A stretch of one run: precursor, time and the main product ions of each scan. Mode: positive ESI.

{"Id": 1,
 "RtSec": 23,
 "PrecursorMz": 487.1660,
 "productMz": [112.894, 114.892, 136.940, 166.951, 201.934, 203.931, 222.989, 234.918, 276.896, 292.880, 306.733, 306.749, 307.044, 322.888, 330.964, 345.005, 354.889, 389.078],
 "y": [80, 54, 60, 82, 84, 36, 28, 47, 32, 36, 70, 40, 46, 60, 33, 100, 44, 56]}

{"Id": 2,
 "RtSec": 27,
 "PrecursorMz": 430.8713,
 "productMz": [136.940, 234.917, 251.032, 332.895, 430.871],
 "y": [81, 100, 3, 93, 27]}

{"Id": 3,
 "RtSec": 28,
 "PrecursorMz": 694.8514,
 "productMz": [234.914, 236.914, 308.848, 309.109, 316.922, 318.918, 332.887, 425.132, 426.138, 498.892, 579.532, 594.871, 596.824, 596.870, 596.901, 634.768, 635.191, 659.160],
 "y": [15, 10, 9, 11, 16, 10, 9, 100, 15, 23, 62, 9, 9, 13, 9, 15, 9, 10]}

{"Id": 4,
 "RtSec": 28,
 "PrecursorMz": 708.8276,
 "productMz": [136.938, 234.920, 316.914, 323.132, 332.896, 414.895, 425.135, 426.145, 427.128, 453.148, 453.165, 512.856, 512.876, 528.860, 610.851, 611.118, 649.188, 708.823],
 "y": [6, 15, 20, 7, 17, 8, 100, 8, 11, 7, 22, 8, 24, 6, 30, 15, 18, 31]}

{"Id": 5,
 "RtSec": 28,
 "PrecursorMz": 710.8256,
 "productMz": [136.938, 176.874, 234.919, 325.104, 332.897, 425.138, 426.133, 427.137, 427.147, 455.165, 514.885, 530.840, 552.821, 612.804, 612.849, 650.771, 651.186, 710.818],
 "y": [6, 6, 11, 14, 8, 100, 7, 9, 8, 11, 17, 7, 6, 7, 9, 11, 28, 13]}

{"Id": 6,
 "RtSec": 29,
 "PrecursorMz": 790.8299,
 "productMz": [105.073, 234.915, 316.917, 387.185, 388.184, 404.196, 404.219, 405.158, 405.209, 425.130, 426.150, 453.170, 594.824, 610.864, 632.916, 693.010, 731.151, 790.833],
 "y": [19, 25, 30, 87, 74, 26, 42, 19, 62, 100, 31, 28, 18, 42, 19, 30, 25, 53]}

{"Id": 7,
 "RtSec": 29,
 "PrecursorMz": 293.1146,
 "productMz": [94.932, 96.927, 112.898, 120.092, 136.939, 172.904, 188.936, 191.146, 210.161, 221.074, 232.970, 233.057, 233.072, 237.115, 257.193, 258.176, 275.189, 293.114],
 "y": [2, 4, 31, 3, 5, 4, 3, 3, 7, 4, 12, 4, 7, 7, 3, 3, 5, 100]}

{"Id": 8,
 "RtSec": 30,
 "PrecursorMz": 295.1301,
 "productMz": [112.897, 114.894, 120.077, 136.940, 158.056, 196.871, 204.099, 212.036, 212.843, 221.120, 234.923, 235.083, 235.165, 277.129, 277.213, 278.127, 278.143, 295.130],
 "y": [1, 3, 1, 8, 2, 2, 3, 2, 5, 2, 1, 3, 1, 1, 4, 3, 1, 100]}

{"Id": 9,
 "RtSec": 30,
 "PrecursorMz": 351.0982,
 "productMz": [83.055, 127.091, 127.115, 136.940, 208.068, 231.075, 252.914, 253.084, 268.072, 269.053, 269.119, 291.067, 333.215, 334.204, 351.099],
 "y": [1, 1, 1, 2, 1, 1, 2, 2, 1, 1, 1, 1, 1, 2, 100]}

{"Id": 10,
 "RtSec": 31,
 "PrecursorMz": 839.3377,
 "productMz": [425.136, 453.167, 839.337],
 "y": [54, 100, 16]}

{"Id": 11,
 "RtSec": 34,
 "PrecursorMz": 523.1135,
 "productMz": [425.134, 455.164, 523.109],
 "y": [100, 2, 10]}

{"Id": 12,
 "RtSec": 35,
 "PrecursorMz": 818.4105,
 "productMz": [119.086, 135.080, 281.138, 387.180, 404.206, 415.211, 432.237, 818.409],
 "y": [10, 3, 6, 28, 19, 100, 56, 34]}

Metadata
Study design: Untargeted lipidomics compares hepatic lipid profiles of wild type and knockout mice fed a high fat diet for 10 weeks. Each sample pooled liver tissue from three mice of the same group.
Run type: pooled QC
Method: QTOF positive mode
Data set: Metabolomics Workbench ST000683 - GNPS - Untargeted Lipidomics for hepatic lipid profile wild type versus knockout
